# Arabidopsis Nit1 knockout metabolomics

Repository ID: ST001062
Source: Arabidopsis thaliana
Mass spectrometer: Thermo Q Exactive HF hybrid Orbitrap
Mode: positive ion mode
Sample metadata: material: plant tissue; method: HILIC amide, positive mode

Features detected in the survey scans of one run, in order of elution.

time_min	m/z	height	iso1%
10.30	147.1627	3.1e6	9
10.30	99.5312	1.4e6	-
10.31	143.9971	8.2e6	4
10.31	214.9178	4.3e6	3
10.31	255.9444	4.0e6	4
10.31	232.9284	1.9e6	-
10.31	90.5260	1.9e6	-
10.31	273.9550	1.8e6	-
10.32	99.5313	1.5e6	-
10.32	185.0236	2.0e6	-
10.33	308.2184	3.9e6	14
10.33	203.2233	1.1e6	16
10.34	88.0758	5.7e6	-
10.34	118.0653	1.7e6	-
10.35	118.0864	3.0e6	-
10.36	100.0758	7.9e6	-
10.37	72.0809	3.0e6	-
10.37	146.1597	1.7e6	-
10.38	88.0758	5.1e6	-
10.38	146.1584	1.6e6	-
10.40	118.0652	1.7e6	-
10.42	84.9598	7.8e6	-
10.42	112.1122	4.7e6	-
10.44	102.0551	1.3e6	-
10.46	72.0809	2.2e6	-
10.49	74.0965	2.1e6	-
10.49	118.0653	1.5e6	-
10.50	163.1330	2.4e6	-
10.50	61.0399	1.6e6	-
10.51	88.0758	5.8e6	-
10.51	112.1122	3.3e6	-
10.51	74.0602	1.6e6	-
10.53	158.0272	6.3e6	-
10.54	130.0501	1.5e6	-
10.56	118.0864	3.2e6	-
10.56	72.0809	1.9e6	-
10.56	118.0653	1.7e6	-
10.56	102.0551	1.7e6	7
10.59	61.0400	1.7e6	-
10.63	100.0758	7.9e6	-
10.63	88.0758	5.6e6	-
10.63	84.9598	3.1e6	-
10.66	112.1122	2.1e6	-
10.66	130.0500	1.7e6	-
10.67	118.0864	3.3e6	-
10.67	102.0551	1.6e6	-
10.73	61.0399	1.7e6	-
10.75	88.0758	5.8e6	-
10.75	118.0863	3.3e6	-
10.75	84.0445	2.2e6	-
10.75	61.0399	1.7e6	-
10.76	102.0551	1.5e6	-
10.77	84.9598	2.2e6	-
10.81	72.0809	1.4e6	6
10.82	74.0965	1.9e6	6
10.82	112.1122	1.8e6	-
10.82	102.0551	1.7e6	-
10.83	84.9598	2.1e6	-
10.85	84.9599	1.7e6	-
10.88	118.0864	3.7e6	-
10.88	74.0965	2.0e6	-
10.88	118.0653	1.8e6	-
10.88	74.0601	1.6e6	-
10.88	102.0551	1.6e6	-
10.89	130.0500	1.8e6	-
10.89	72.0809	1.3e6	-
10.91	74.0601	1.6e6	-
10.92	74.0965	1.8e6	-
10.92	118.0864	3.5e6	-
10.92	163.1330	2.4e6	-
10.93	72.0809	1.1e6	-
10.94	112.1122	1.9e6	-
10.94	102.0551	1.8e6	-
10.95	175.1192	4.2e6	7
10.95	118.0864	3.5e6	-
10.96	130.0500	1.9e6	6
10.96	84.9598	1.8e6	-
10.96	74.0965	1.8e6	-
10.99	156.0769	1.1e6	9
11.00	102.0551	1.5e6	-
11.01	130.0500	2.0e6	-
11.04	84.9600	1.2e6	-
11.05	118.0653	1.6e6	-
11.05	74.0601	1.5e6	-
11.06	118.0864	3.5e6	-
11.06	61.0399	2.0e6	-
11.06	74.0965	1.8e6	-
11.06	102.0551	1.7e6	-
11.07	84.0446	2.1e6	-
11.07	74.0966	1.5e6	-
11.08	163.1330	2.3e6	-
11.11	88.0758	6.0e6	-
11.11	129.1387	2.7e6	-
11.12	130.0500	1.6e6	7
11.13	84.0447	1.8e6	-
11.13	61.0399	2.0e6	-
11.17	88.0758	6.2e6	-
11.17	102.0551	1.7e6	-
11.18	118.0864	3.8e6	-
11.18	129.1387	2.5e6	-
11.18	84.0445	2.4e6	-
11.18	61.0399	2.1e6	-
11.18	74.0965	1.8e6	-
11.18	74.0602	1.7e6	5
11.20	102.0551	1.5e6	-
11.21	118.0864	3.4e6	-
11.24	88.0758	5.8e6	-
11.27	74.0601	1.2e6	-
11.27	125.9865	1.6e6	-
11.29	118.0864	3.5e6	-
11.30	74.0601	1.4e6	-
11.31	61.0399	2.2e6	-
11.32	74.0965	1.7e6	-
11.32	102.0551	1.4e6	-
11.34	84.0445	2.2e6	-
11.34	61.0399	2.1e6	-
11.36	141.0005	2.2e6	-
11.39	84.0445	2.1e6	-
11.40	88.0758	6.1e6	-
11.40	118.0864	3.9e6	-
11.40	61.0399	2.1e6	-
11.40	129.1387	1.7e6	-
11.40	74.0965	1.7e6	-
11.40	118.0652	1.6e6	-
11.40	102.0551	1.4e6	-
11.43	74.0965	1.8e6	-
11.44	74.0965	1.7e6	-
11.47	118.0864	3.6e6	7
11.47	125.9864	1.8e6	-
11.48	163.1330	2.4e6	-
11.48	130.0500	1.5e6	-
11.50	102.0551	1.3e6	-
11.52	100.0758	7.9e6	6
11.52	84.0446	1.8e6	-
11.53	118.0864	3.6e6	-
11.53	61.0399	2.5e6	-
11.56	61.0399	2.2e6	-
11.56	102.0551	1.3e6	-
11.58	88.0758	5.9e6	-
11.58	163.1330	2.3e6	-
11.59	61.0399	2.0e6	-
11.60	118.0864	3.4e6	-
11.60	130.0500	1.4e6	-
11.61	74.0965	1.7e6	-
11.61	102.0551	1.4e6	-
11.62	88.0758	5.9e6	-
11.62	61.0399	2.2e6	-
11.65	61.0399	2.4e6	-
11.65	74.0602	1.3e6	-
11.66	74.0965	1.8e6	-
11.66	130.0500	1.4e6	-
11.67	141.0005	2.2e6	-
11.67	259.1478	1.1e6	-
11.69	61.0400	1.9e6	-
11.69	88.0758	6.4e6	-
11.69	118.0864	3.8e6	-
11.69	118.0653	1.7e6	-
11.69	102.0551	1.5e6	-
11.74	84.0445	2.0e6	-
11.74	74.0965	1.6e6	-
11.74	102.0551	1.2e6	-
11.74	129.1387	1.1e6	9
11.77	100.0758	7.9e6	-
11.78	61.0399	2.3e6	1
11.78	118.0654	1.8e6	-
11.80	130.0500	1.3e6	-
11.81	163.1330	2.4e6	-
11.82	158.0272	6.7e6	6
11.82	216.0856	6.2e6	-
11.83	74.0965	1.5e6	-
11.87	88.0758	6.0e6	-
11.88	163.1330	2.5e6	-
11.89	118.0864	3.3e6	-
11.89	61.0399	2.5e6	-
11.89	74.0965	1.7e6	-
11.89	74.0602	1.2e6	-
11.91	88.0758	5.7e6	-
11.94	61.0399	2.1e6	-
11.94	118.0653	1.7e6	-
11.96	84.0445	1.9e6	-
11.97	118.0864	3.4e6	-
11.97	74.0601	1.2e6	-
11.97	102.0551	1.1e6	-
11.99	130.0500	1.3e6	-
12.00	118.0864	3.1e6	-
12.00	61.0399	2.2e6	-
12.02	130.0500	1.2e6	-
12.03	88.0758	5.7e6	-
12.03	118.0864	3.0e6	-
12.06	118.0864	2.9e6	-
12.06	74.0965	1.5e6	-
12.07	100.0758	8.0e6	-
12.11	118.0864	3.3e6	-
12.11	61.0399	2.2e6	-
12.11	74.0965	1.4e6	-
12.14	88.0758	5.8e6	-
12.14	84.0445	1.8e6	-
12.14	102.0551	1.1e6	-
12.14	74.0601	1.2e6	-
12.27	163.1330	2.5e6	-
12.27	118.0653	1.8e6	-
12.29	88.0758	5.2e6	-
12.31	175.1192	4.7e6	6
12.31	147.0765	2.5e6	6
12.31	131.1293	2.1e6	-
12.31	130.0500	1.8e6	-
12.32	100.0758	8.0e6	-
12.38	74.0602	1.1e6	-
12.39	61.0399	2.2e6	-
12.39	118.0653	1.7e6	-
12.41	141.0005	1.9e6	-
12.42	88.0758	4.8e6	-
12.42	118.0654	1.6e6	-
12.43	141.0005	1.8e6	7
12.45	61.0399	1.9e6	-
12.52	61.0399	2.0e6	-
12.56	118.0653	1.7e6	-
12.57	141.0005	1.8e6	-
12.58	61.0399	2.0e6	-
12.58	130.0500	1.3e6	-
12.61	74.0602	1.2e6	-
12.61	118.0864	2.8e6	-
12.61	61.0400	1.8e6	-
12.64	61.0399	2.1e6	-
12.64	118.0653	1.8e6	-
12.67	130.0501	1.4e6	-
12.72	118.0654	1.7e6	-
12.75	118.0653	1.8e6	-
12.75	74.0966	1.2e6	-
12.76	100.0758	8.3e6	-
12.76	141.0005	1.9e6	-
12.77	84.0445	1.8e6	-
12.77	74.0602	1.1e6	3
12.78	118.0653	1.8e6	-
12.84	61.0399	1.9e6	-
12.86	74.0966	1.2e6	-
12.87	88.0758	4.5e6	5
12.87	118.0864	2.4e6	-
12.88	61.0399	1.9e6	1
12.89	84.0445	1.7e6	-
12.92	141.0005	1.9e6	-
12.92	130.0500	1.5e6	-
12.93	118.0653	1.8e6	-
12.94	84.0445	1.5e6	-
13.03	146.1653	4.0e6	-
13.03	84.0445	1.8e6	-
13.04	61.0399	1.8e6	-
13.05	100.0758	8.1e6	-
13.07	146.0636	9.1e6	-
13.07	61.0399	1.7e6	-
13.11	118.0653	1.8e6	-
13.16	88.0759	4.1e6	-
13.18	158.0272	6.0e6	-
13.19	100.0759	8.0e6	-
13.20	146.0636	8.7e6	-
13.20	84.0446	1.8e6	-
13.20	61.0400	1.7e6	-
13.23	146.0636	8.6e6	-
13.23	118.0653	1.8e6	-
13.23	61.0400	1.7e6	-
13.24	74.0966	1.1e6	-
13.25	100.0759	7.9e6	-
13.25	61.0400	1.7e6	-
13.27	130.0501	1.3e6	-
13.28	100.0758	8.2e6	-
13.28	88.0759	4.0e6	-
13.30	118.0653	1.7e6	-
13.33	74.0966	1.1e6	-
13.36	146.0636	8.3e6	-
13.36	118.0864	1.6e6	-
13.36	130.0500	1.3e6	-
13.37	61.0400	1.6e6	-
13.38	84.0447	1.5e6	-
13.41	130.0501	1.2e6	-
13.41	74.0966	1.1e6	-
13.42	84.0445	1.8e6	-
13.42	146.0636	7.9e6	-
13.42	118.0653	1.9e6	-
13.42	61.0400	1.8e6	-
13.46	84.0447	1.4e6	-
13.48	118.0864	1.3e6	-
13.50	146.0636	7.8e6	-
13.50	74.0965	1.1e6	-
13.51	100.0758	8.5e6	-
13.52	130.0501	1.3e6	-
13.52	147.0765	1.3e6	-
13.55	118.0864	1.5e6	-
13.58	163.1330	2.2e6	-
13.60	100.0758	8.3e6	-
13.60	61.0399	1.6e6	-
13.61	146.0636	7.9e6	-
13.61	118.0864	1.3e6	-
13.62	74.0966	1.1e6	-
13.65	74.0965	1.2e6	-
13.66	146.0636	7.3e6	-
13.66	88.0758	3.7e6	-
13.67	163.1330	2.3e6	-
13.68	100.0758	8.0e6	-
13.70	88.0758	3.7e6	-
13.70	118.0653	1.9e6	-
13.72	88.0758	3.7e6	-
13.73	100.0758	8.3e6	-
13.74	88.0758	3.6e6	-
13.77	61.0400	1.2e6	-
13.77	84.0446	1.2e6	-
13.78	146.0636	6.7e6	-
13.78	84.0445	1.6e6	-
13.78	61.0399	1.5e6	-
13.79	118.0653	1.9e6	-
13.84	88.0758	3.7e6	-
13.84	74.0965	1.2e6	-
13.87	100.0758	8.4e6	6
13.90	61.0399	1.2e6	-
13.91	88.0759	3.4e6	-
13.91	74.0966	1.2e6	-
13.94	118.0652	2.0e6	-
13.94	61.0399	1.2e6	-
13.97	118.0653	2.0e6	-
13.98	100.0758	8.9e6	-
13.98	74.0965	1.4e6	-
13.98	61.0400	1.3e6	-
14.00	163.1330	2.3e6	-
14.02	74.0965	1.3e6	-
14.03	88.0758	3.6e6	-
14.03	84.0445	1.2e6	-
14.06	88.0758	3.7e6	-
14.09	118.0653	2.1e6	-
14.10	146.0636	6.1e6	-
14.12	61.0399	1.1e6	-
14.14	146.0636	6.2e6	-
14.14	74.0966	1.5e6	-
14.14	92.0370	1.2e6	-
14.14	61.0400	1.2e6	-
14.15	118.0653	2.1e6	-
14.19	118.0653	2.1e6	-
14.20	84.0445	1.1e6	-
14.23	146.0636	6.0e6	-
14.23	88.0758	3.9e6	-
14.23	118.0653	2.2e6	-
14.23	74.0966	1.7e6	-
14.23	92.0370	1.2e6	5
14.27	74.0965	1.6e6	5
14.28	100.0758	9.4e6	-
14.28	163.1331	2.3e6	-
14.30	74.0966	1.7e6	-
14.32	118.0653	2.0e6	-
14.33	100.0758	9.1e6	-
14.33	88.0758	3.9e6	-
14.34	146.0636	5.6e6	-
14.35	74.0965	1.8e6	-
14.35	92.0370	1.2e6	5
14.36	100.0758	9.5e6	-
14.36	163.1330	2.3e6	-
14.39	88.0758	3.8e6	-
14.40	118.0653	1.9e6	-
14.41	88.0758	3.7e6	-
14.41	163.1330	2.3e6	-
14.42	74.0965	1.6e6	-
14.44	100.0758	9.5e6	-
14.46	74.0965	1.6e6	-
14.47	118.0653	1.8e6	-
14.49	100.0758	9.5e6	-
14.49	88.0758	3.8e6	-
14.52	74.0965	1.5e6	-
14.52	118.0653	1.8e6	-
14.55	146.0636	5.8e6	-
14.56	88.0758	3.6e6	-
14.56	118.0653	1.8e6	-
14.61	118.0653	1.8e6	-
14.64	118.0653	1.8e6	-
14.66	100.0758	9.4e6	6
14.66	158.0272	4.3e6	-
14.67	88.0758	3.6e6	-
14.69	74.0966	1.1e6	-
14.71	100.0758	9.5e6	-
14.72	118.0653	1.8e6	-
14.77	74.0966	1.1e6	-
14.78	146.0636	5.3e6	-
14.78	88.0758	3.5e6	-
14.78	92.0370	1.2e6	6
14.81	88.0758	3.5e6	-
14.82	100.0758	9.4e6	-
14.88	118.0653	1.8e6	-
14.90	88.0759	3.6e6	-
14.92	92.0370	1.1e6	-
14.94	118.0653	1.8e6	-
